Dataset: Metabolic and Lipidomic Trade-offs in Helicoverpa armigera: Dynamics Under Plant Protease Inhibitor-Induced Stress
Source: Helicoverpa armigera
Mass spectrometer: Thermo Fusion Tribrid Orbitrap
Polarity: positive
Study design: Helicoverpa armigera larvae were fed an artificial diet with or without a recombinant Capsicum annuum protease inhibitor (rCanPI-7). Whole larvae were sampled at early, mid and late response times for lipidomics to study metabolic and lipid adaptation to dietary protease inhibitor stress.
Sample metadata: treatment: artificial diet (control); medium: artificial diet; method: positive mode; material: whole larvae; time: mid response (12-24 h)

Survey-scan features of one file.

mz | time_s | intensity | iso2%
628.5156 | 509 | 1.5e5 | -
806.5676 | 509 | 1.5e5 | -
619.4312 | 509 | 1.4e5 | -
915.5991 | 509 | 1.3e5 | -
657.4828 | 509 | 1.3e5 | -
313.2373 | 509 | 1.3e5 | -
315.2531 | 509 | 1.2e5 | -
633.4504 | 509 | 1.2e5 | -
834.5865 | 509 | 1.2e5 | -
311.1855 | 509 | 1.2e5 | -
633.4710 | 509 | 1.1e5 | -
573.4513 | 509 | 1.1e5 | -
989.9207 | 509 | 1.1e5 | -
543.4029 | 509 | 1.1e5 | -
836.5428 | 509 | 1.1e5 | -
669.4836 | 509 | 1.0e5 | -
724.4939 | 509 | 1.0e5 | -
635.4864 | 509 | 9.5e4 | -
759.5006 | 509 | 9.1e4 | -
640.5531 | 509 | 8.9e4 | -
611.4287 | 509 | 7.8e4 | -
365.1057 | 509 | 7.6e4 | -
563.4284 | 509 | 7.3e4 | -
683.5236 | 509 | 6.8e4 | -
636.5202 | 509 | 6.8e4 | -
641.5551 | 509 | 6.7e4 | -
788.5449 | 509 | 6.4e4 | -
275.2006 | 509 | 6.1e4 | -
898.7867 | 509 | 6.1e4 | -
874.7870 | 509 | 5.9e4 | -
872.7714 | 509 | 5.8e4 | -
598.5042 | 509 | 5.3e4 | -
521.4207 | 509 | 4.7e4 | -
475.3789 | 509 | 4.7e4 | -
426.3816 | 509 | 4.5e4 | -
681.5421 | 511 | 8.4e5 | 12
790.5604 | 511 | 6.0e5 | -
820.6080 | 511 | 4.4e5 | 18
838.5584 | 511 | 2.4e5 | -
842.5901 | 511 | 2.2e5 | -
651.5200 | 511 | 1.8e5 | -
812.5424 | 511 | 1.8e5 | -
606.4729 | 511 | 1.3e5 | -
696.5781 | 511 | 1.2e5 | -
485.4976 | 511 | 1.2e5 | -
384.3839 | 511 | 1.2e5 | -
633.4847 | 511 | 9.5e4 | -
664.5160 | 511 | 9.5e4 | -
678.5674 | 511 | 8.2e4 | -
741.5522 | 511 | 7.7e4 | -
714.5521 | 511 | 7.5e4 | -
311.2217 | 511 | 6.7e4 | -
566.4187 | 511 | 6.5e4 | -
607.4935 | 511 | 6.3e4 | -
337.2739 | 511 | 6.1e4 | -
694.5628 | 511 | 6.0e4 | -
723.5416 | 511 | 6.0e4 | -
741.4901 | 511 | 5.5e4 | -
603.4608 | 511 | 5.0e4 | -
291.1955 | 511 | 4.6e4 | -
638.4995 | 511 | 4.5e4 | -
633.5096 | 513 | 4.0e5 | -
647.5003 | 513 | 2.0e5 | -
991.4676 | 513 | 6.8e4 | -
333.1674 | 513 | 5.3e4 | -
757.5546 | 513 | 5.3e4 | -
759.5380 | 513 | 5.1e4 | -
567.4624 | 513 | 4.7e4 | -
774.5658 | 515 | 7.1e5 | 16
820.5477 | 515 | 3.3e5 | -
321.3154 | 515 | 1.5e5 | -
584.4890 | 515 | 1.4e5 | -
405.3727 | 515 | 4.7e4 | -
360.3239 | 517 | 9.4e5 | -
816.5760 | 517 | 9.3e5 | -
962.6753 | 517 | 6.0e5 | 29
729.5400 | 517 | 5.6e5 | -
961.6526 | 517 | 4.3e5 | -
697.6592 | 517 | 3.2e5 | 12
429.3732 | 517 | 2.1e5 | -
586.5413 | 517 | 1.4e5 | -
1007.5849 | 517 | 1.3e5 | -
669.4702 | 517 | 1.1e5 | -
766.7081 | 517 | 1.0e5 | -
585.5937 | 517 | 8.4e4 | -
233.6587 | 517 | 6.8e4 | -
731.5463 | 517 | 5.8e4 | -
778.5603 | 517 | 4.9e4 | -
772.5498 | 519 | 6.9e5 | -
730.5026 | 519 | 1.3e5 | -
794.5321 | 519 | 1.0e5 | -
652.5253 | 519 | 6.2e4 | -
775.5343 | 519 | 5.8e4 | -
819.5097 | 519 | 5.6e4 | -
427.2522 | 519 | 4.9e4 | -
551.4676 | 520 | 4.3e5 | -
766.4661 | 520 | 2.3e5 | -
657.4825 | 520 | 2.2e5 | -
898.5455 | 520 | 1.2e5 | -
714.5079 | 520 | 1.1e5 | -
